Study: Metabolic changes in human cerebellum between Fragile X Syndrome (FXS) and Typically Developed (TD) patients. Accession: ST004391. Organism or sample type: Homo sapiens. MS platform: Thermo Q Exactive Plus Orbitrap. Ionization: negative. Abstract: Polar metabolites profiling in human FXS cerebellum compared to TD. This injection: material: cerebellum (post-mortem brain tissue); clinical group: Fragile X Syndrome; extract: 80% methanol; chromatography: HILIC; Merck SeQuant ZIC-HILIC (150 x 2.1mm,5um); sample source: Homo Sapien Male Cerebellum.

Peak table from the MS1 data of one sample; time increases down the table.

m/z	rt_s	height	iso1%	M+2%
220.887	932	2.5e4	-	-
137.940	932	2.0e4	-	-
92.928	934	1.8e5	-	-
129.055	934	1.7e5	-	-
116.923	934	2.4e4	-	-
124.039	934	1.9e4	-	-
108.044	934	1.9e4	-	-
141.030	934	1.9e4	-	-
85.998	934	1.8e4	-	-
161.082	935	4.5e4	-	-
200.057	935	4.4e4	-	-
138.030	935	4.1e4	-	-
225.089	935	4.0e4	-	-
135.030	935	3.7e4	-	-
199.062	935	3.7e4	-	-
108.056	935	3.5e4	-	-
243.100	935	3.0e4	-	-
164.082	935	3.0e4	-	-
191.093	935	3.0e4	-	-
232.084	935	2.9e4	-	-
153.030	935	2.8e4	-	-
255.100	935	2.5e4	-	-
96.959	935	2.5e4	-	-
172.051	935	2.4e4	-	-
226.073	935	2.3e4	-	-
158.035	935	2.3e4	-	-
136.039	935	2.3e4	-	-
253.084	935	2.0e4	-	-
224.094	935	1.8e4	-	-
116.932	936	2.5e4	-	-
118.950	936	2.0e4	-	-
166.858	938	3.0e4	-	-
340.125	938	2.0e4	-	-
170.118	938	1.9e4	-	-
108.044	941	2.1e4	-	-
226.844	942	2.5e4	-	-
183.138	942	2.3e4	-	-
192.911	942	2.2e4	-	-
220.178	944	2.3e4	-	-
142.050	944	2.0e4	-	-
98.023	945	1.6e5	-	-
101.060	945	1.5e5	-	-
177.041	945	2.0e4	-	-
87.019	945	1.9e4	-	-
152.071	945	1.9e4	-	-
192.854	947	2.5e4	-	-
116.923	947	2.3e4	-	-
131.035	948	1.2e5	-	-
147.027	948	2.5e4	-	-
239.105	948	1.8e4	-	-
168.041	948	1.8e4	-	-
166.858	950	2.8e4	-	-
144.066	950	2.1e4	-	-
151.039	951	2.8e4	-	-
92.020	951	1.9e4	-	-
250.037	951	1.8e4	-	-
122.032	952	2.2e4	-	-
114.055	952	2.0e4	-	-
191.019	952	1.9e4	-	-
131.035	954	7.3e4	-	-
302.022	954	2.6e4	-	-
182.864	954	2.6e4	-	-
116.932	954	2.3e4	-	-
87.019	954	2.1e4	-	-
118.950	954	2.0e4	-	-
156.066	954	2.0e4	-	-
170.081	955	2.3e4	-	-
227.129	955	2.2e4	-	-
250.948	955	1.8e4	-	-
118.008	957	3.1e4	-	-
137.940	957	2.1e4	-	-
152.071	957	2.1e4	-	-
110.043	957	2.0e4	-	-
115.920	957	1.9e4	-	-
143.070	958	1.5e5	9	-
124.039	960	2.4e4	-	-
126.030	961	2.7e4	-	-
154.061	961	2.7e4	-	-
192.854	961	2.1e4	-	-
98.035	961	2.0e4	-	-
168.922	961	1.9e4	-	-
91.029	963	1.5e5	-	-
131.035	963	1.5e5	-	-
150.066	963	1.1e5	-	-
116.930	963	6.3e4	-	-
160.062	963	4.0e4	-	-
165.077	963	3.5e4	-	-
156.056	963	3.1e4	-	-
219.088	963	2.8e4	-	-
135.067	963	2.8e4	-	-
230.068	963	2.6e4	-	-
191.093	963	2.6e4	-	-
169.051	963	2.5e4	-	-
141.055	963	2.5e4	-	-
96.055	963	2.2e4	-	-
137.023	963	2.1e4	-	-
162.030	963	2.1e4	-	-
185.046	963	2.1e4	-	-
197.154	963	2.0e4	-	-
136.039	963	2.0e4	-	-
183.067	964	4.0e4	-	-
152.923	964	3.1e4	-	-
199.097	964	2.9e4	-	-
200.094	964	2.7e4	-	-
217.073	964	2.7e4	-	-
158.035	964	2.5e4	-	-
267.100	964	2.5e4	-	-
172.051	964	2.3e4	-	-
244.084	964	2.1e4	-	-
257.116	964	1.9e4	-	-
190.062	964	1.8e4	-	-
164.082	966	2.4e4	-	-
83.013	966	2.0e4	-	-
103.998	966	2.0e4	-	-
285.111	967	1.9e4	-	-
177.041	967	1.8e4	-	-
138.019	970	2.3e4	-	-
72.008	970	2.0e4	-	-
125.060	971	2.1e4	-	-
127.014	971	1.9e4	-	-
167.071	971	1.9e4	-	-
151.039	973	2.8e4	-	-
149.054	973	1.9e4	-	-
129.055	974	1.7e5	-	-
131.035	974	1.6e5	-	-
116.930	974	5.0e4	-	-
162.078	974	3.1e4	-	-
108.055	974	3.0e4	-	-
159.030	974	2.9e4	-	-
142.040	974	2.7e4	-	-
146.054	974	2.4e4	-	-
200.173	974	2.3e4	-	-
89.013	974	2.2e4	-	-
227.105	974	2.2e4	-	-
259.095	974	2.1e4	-	-
189.041	974	2.0e4	-	-
221.104	974	1.9e4	-	-
104.024	976	2.8e4	-	-
124.001	976	2.3e4	-	-
250.037	976	2.1e4	-	-
116.932	979	2.5e4	-	-
134.912	979	2.3e4	-	-
129.029	979	2.2e4	-	-
141.055	979	2.1e4	-	-
83.013	979	1.9e4	-	-
145.983	980	1.9e4	-	-
156.066	980	1.9e4	-	-
114.055	982	1.9e4	-	-
200.057	983	4.0e4	-	-
149.054	983	2.8e4	-	-
133.065	983	1.9e4	-	-
251.105	983	1.9e4	-	-
